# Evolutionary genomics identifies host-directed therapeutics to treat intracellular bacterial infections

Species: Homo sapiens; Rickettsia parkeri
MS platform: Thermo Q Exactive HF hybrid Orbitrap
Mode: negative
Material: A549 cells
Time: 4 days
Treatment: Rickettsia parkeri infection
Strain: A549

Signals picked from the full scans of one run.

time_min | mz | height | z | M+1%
5.40 | 1478.0460 | 3.5e5 | - | -
5.40 | 782.3740 | 3.3e5 | - | -
5.40 | 775.5982 | 3.3e5 | - | -
5.40 | 679.5524 | 3.0e5 | - | -
5.40 | 708.4976 | 7.9e5 | 1 | 38
5.40 | 873.5873 | 7.1e5 | 1 | 77
5.40 | 847.5715 | 3.6e5 | - | -
5.40 | 757.3190 | 3.2e5 | - | -
5.40 | 812.3831 | 2.8e5 | - | -
5.40 | 768.3571 | 2.2e5 | - | -
5.40 | 1586.1357 | 1.9e5 | 1 | 111
5.40 | 225.4023 | 1.8e5 | - | -
5.41 | 1578.0939 | 6.0e5 | 1 | 84
5.42 | 740.3254 | 1.0e6 | 1 | 34
5.42 | 1496.0696 | 6.9e5 | 1 | 89
5.42 | 737.3258 | 4.6e5 | - | -
5.42 | 701.5126 | 3.7e5 | - | -
5.42 | 826.3984 | 3.1e5 | - | -
5.42 | 292.1918 | 2.8e5 | - | -
5.42 | 283.2559 | 2.2e5 | - | -
5.43 | 734.5364 | 1.6e6 | 1 | 42
5.43 | 754.3412 | 1.3e6 | 1 | 34
5.43 | 927.5977 | 5.8e5 | 1 | 51
5.43 | 1528.0569 | 4.3e5 | - | -
5.43 | 731.5351 | 2.5e5 | - | -
5.43 | 310.2024 | 2.2e5 | - | -
5.43 | 1107.3182 | 1.9e5 | - | -
5.43 | 692.3038 | 7.7e5 | 1 | 28
5.43 | 1572.1178 | 6.1e5 | 1 | 77
5.43 | 1473.0724 | 4.2e5 | 1 | 55
5.43 | 445.3538 | 4.0e5 | - | -
5.43 | 508.3761 | 3.9e5 | - | -
5.43 | 488.3596 | 3.0e5 | - | -
5.43 | 403.3065 | 2.7e5 | - | -
5.43 | 222.4028 | 2.4e5 | - | -
5.43 | 851.5630 | 2.3e5 | - | -
5.43 | 800.3193 | 2.1e5 | - | -
5.44 | 699.2745 | 2.4e5 | - | -
5.44 | 786.3032 | 2.0e5 | - | -
5.44 | 481.3310 | 1.8e5 | - | -
5.44 | 222.6532 | 1.8e5 | - | -
5.45 | 899.6032 | 5.0e5 | - | -
5.45 | 267.2329 | 2.1e5 | - | -
5.46 | 1498.0806 | 4.9e5 | 1 | 59
5.46 | 1522.0859 | 4.7e5 | - | -
5.46 | 222.3965 | 2.8e5 | - | -
5.46 | 378.2757 | 2.7e5 | - | -
5.46 | 1472.0702 | 4.7e5 | - | -
5.46 | 1554.0788 | 2.4e5 | - | -
5.46 | 1454.0238 | 2.3e5 | - | -
5.47 | 836.5827 | 1.4e6 | 1 | 56
5.47 | 298.1298 | 5.5e5 | - | -
5.48 | 670.4825 | 2.6e5 | - | -
5.49 | 690.4998 | 1.3e6 | 1 | 19
5.49 | 493.3592 | 4.9e5 | - | -
5.49 | 553.4957 | 2.3e5 | - | -
5.49 | 269.2487 | 2.0e5 | - | -
5.49 | 624.5044 | 1.9e5 | - | -
5.49 | 1555.0837 | 1.9e5 | 1 | 76
5.49 | 734.5136 | 5.5e5 | - | -
5.49 | 1523.0895 | 5.3e5 | 1 | 45
5.49 | 450.3149 | 3.6e5 | - | -
5.49 | 1480.0397 | 3.6e5 | - | -
5.49 | 570.5108 | 3.4e5 | - | -
5.49 | 567.5107 | 2.8e5 | - | -
5.49 | 792.3938 | 2.8e5 | - | -
5.50 | 865.5741 | 7.1e5 | - | -
5.50 | 597.4858 | 6.7e5 | - | -
5.50 | 1530.0601 | 4.3e5 | - | -
5.50 | 1481.0767 | 4.0e5 | - | -
5.50 | 236.1050 | 2.6e5 | - | -
5.50 | 556.4948 | 2.0e5 | - | -
5.50 | 672.4165 | 2.0e5 | - | -
5.51 | 676.5284 | 2.8e5 | - | -
5.51 | 1456.0744 | 2.7e5 | 1 | 120
5.51 | 625.5060 | 2.5e5 | - | -
5.52 | 580.4953 | 1.7e6 | 1 | 48
5.52 | 797.6056 | 1.7e6 | 1 | 52
5.52 | 1512.0503 | 3.8e5 | 1 | 114
5.52 | 783.3036 | 2.5e5 | - | -
5.52 | 409.4051 | 2.4e5 | - | -
5.52 | 570.4660 | 2.2e5 | - | -
5.52 | 794.6063 | 2.0e5 | - | -
5.52 | 301.7881 | 8.0e5 | - | -
5.52 | 577.4957 | 7.9e5 | 1 | 42
5.52 | 876.6136 | 7.8e5 | 1 | 71
5.52 | 659.5029 | 3.1e5 | - | -
5.52 | 598.4886 | 2.7e5 | - | -
5.52 | 535.4927 | 1.9e5 | - | -
5.53 | 733.5515 | 8.0e5 | 1 | 57
5.53 | 800.3187 | 6.2e5 | 1 | 28
5.53 | 862.5977 | 5.8e5 | - | -
5.53 | 702.3655 | 4.4e5 | - | -
5.53 | 782.3733 | 4.0e5 | - | -
5.53 | 255.2252 | 1.9e5 | - | -
5.54 | 787.5684 | 9.0e5 | - | -
5.54 | 807.5683 | 4.3e5 | - | -
5.54 | 1531.0927 | 4.2e5 | - | -
5.54 | 768.3579 | 3.8e5 | - | -
5.54 | 1463.0382 | 3.4e5 | 1 | 62
5.54 | 677.5360 | 2.2e5 | - | -
5.54 | 441.3225 | 2.1e5 | - | -
5.55 | 901.5826 | 1.6e6 | 1 | 60
5.55 | 784.3510 | 5.0e5 | 1 | 51
5.55 | 413.2910 | 1.9e5 | - | -
5.55 | 798.3683 | 5.7e5 | 1 | 40
5.55 | 1504.0738 | 5.0e5 | 1 | 85
5.55 | 1492.0754 | 4.0e5 | 1 | 88
5.55 | 886.4052 | 1.9e5 | - | -
5.56 | 1494.0307 | 4.0e5 | 1 | 88
5.56 | 1462.0348 | 4.0e5 | - | -
5.56 | 297.2434 | 3.6e5 | - | -
5.56 | 836.2840 | 3.3e5 | - | -
5.56 | 419.3198 | 2.9e5 | - | -
5.56 | 879.5964 | 2.5e5 | - | -
5.56 | 465.3249 | 2.1e5 | - | -
5.56 | 904.6064 | 2.0e5 | - | -
5.57 | 873.5877 | 1.5e6 | 1 | 52
5.57 | 651.5215 | 3.7e5 | 1 | 42
5.57 | 850.3000 | 2.3e5 | - | -
5.57 | 614.5373 | 2.6e5 | - | -
5.57 | 1415.0663 | 2.1e5 | - | -
5.57 | 1465.0813 | 2.0e5 | - | -
5.57 | 316.1041 | 1.9e5 | - | -
5.57 | 446.3563 | 1.9e5 | - | -
5.58 | 301.7971 | 4.2e5 | - | -
5.58 | 1432.0717 | 2.7e5 | 1 | 91
5.58 | 773.4921 | 1.9e5 | - | -
5.58 | 439.3792 | 1.9e5 | - | -
5.59 | 726.5097 | 6.2e5 | 1 | 41
5.59 | 295.2276 | 2.0e5 | - | -
5.60 | 918.6228 | 2.5e5 | - | -
5.60 | 1556.1064 | 2.4e5 | 1 | 73
5.60 | 413.3638 | 2.2e5 | - | -
5.60 | 1546.1384 | 2.0e5 | 1 | 75
5.61 | 836.5819 | 1.1e6 | 1 | 56
5.61 | 585.4853 | 9.0e5 | 1 | 40
5.61 | 757.5516 | 8.3e5 | 1 | 42
5.61 | 522.4893 | 6.3e5 | 1 | 44
5.61 | 558.4660 | 3.3e5 | - | -
5.61 | 287.9942 | 2.4e5 | - | -
5.61 | 724.3313 | 2.1e5 | - | -
5.61 | 742.5316 | 1.7e6 | - | -
5.61 | 565.4954 | 7.6e5 | 1 | 44
5.61 | 786.3031 | 6.2e5 | 1 | 39
5.61 | 489.3952 | 3.9e5 | - | -
5.61 | 740.3266 | 3.7e5 | 1 | 33
5.61 | 433.3353 | 3.6e5 | 1 | 38
5.61 | 1560.1511 | 3.4e5 | 1 | 75
5.61 | 1482.0885 | 3.2e5 | - | -
5.61 | 1492.1231 | 3.1e5 | 1 | 92
5.61 | 780.3576 | 3.0e5 | - | -
5.61 | 636.4830 | 2.9e5 | - | -
5.61 | 1495.1496 | 2.8e5 | - | -
5.61 | 700.5298 | 2.7e5 | - | -
5.61 | 490.3987 | 2.4e5 | - | -
5.61 | 494.3606 | 2.3e5 | - | -
5.61 | 256.0829 | 2.0e5 | - | -
5.61 | 646.4827 | 1.9e5 | - | -
5.62 | 820.2888 | 5.8e5 | 1 | 25
5.62 | 768.5547 | 2.7e5 | - | -
5.62 | 1535.1353 | 2.4e5 | - | -
5.62 | 338.1973 | 2.4e5 | - | -
5.62 | 1558.1346 | 2.2e5 | - | -
5.63 | 834.3048 | 6.3e5 | 1 | 35
5.63 | 653.5367 | 4.1e5 | - | -
5.63 | 735.5176 | 2.2e5 | - | -
5.63 | 612.5217 | 1.9e5 | - | -
5.63 | 419.3897 | 4.3e5 | 1 | 29
5.63 | 754.3413 | 3.4e5 | - | -
5.63 | 1544.1553 | 2.7e5 | - | -
5.63 | 383.1748 | 1.9e5 | - | -
5.64 | 772.2677 | 1.7e6 | 1 | 34
5.64 | 282.2801 | 6.6e5 | 1 | 18
5.64 | 564.5001 | 5.1e5 | - | -
5.64 | 550.4846 | 3.5e5 | - | -
5.64 | 676.4930 | 2.2e5 | - | -
5.64 | 552.5000 | 2.1e5 | - | -
5.65 | 752.5247 | 1.1e6 | - | -
5.65 | 809.5830 | 9.6e5 | 1 | 54
5.65 | 692.3051 | 2.5e5 | - | -
5.65 | 752.5598 | 2.3e5 | - | -
5.65 | 751.5388 | 2.1e5 | - | -
5.66 | 1509.1105 | 2.6e5 | 1 | 58
5.66 | 1570.1750 | 2.4e5 | - | -
5.66 | 1483.0930 | 2.1e5 | 1 | 112
5.66 | 387.2752 | 3.3e5 | - | -
5.67 | 786.5665 | 1.4e6 | - | -
5.67 | 798.5669 | 6.2e5 | - | -
5.67 | 790.2780 | 4.4e5 | - | -
5.67 | 783.5672 | 2.6e5 | - | -
5.67 | 776.2641 | 2.1e5 | - | -
5.68 | 709.5542 | 4.5e5 | - | -
5.68 | 877.5823 | 3.4e5 | - | -
5.68 | 1545.1632 | 2.1e5 | 1 | 77
5.69 | 1464.8959 | 6.2e5 | 1 | 86
5.69 | 835.5984 | 4.3e5 | - | -
5.69 | 849.5876 | 3.5e5 | - | -
5.69 | 708.3371 | 2.8e5 | - | -
5.69 | 1520.1624 | 1.9e5 | - | -
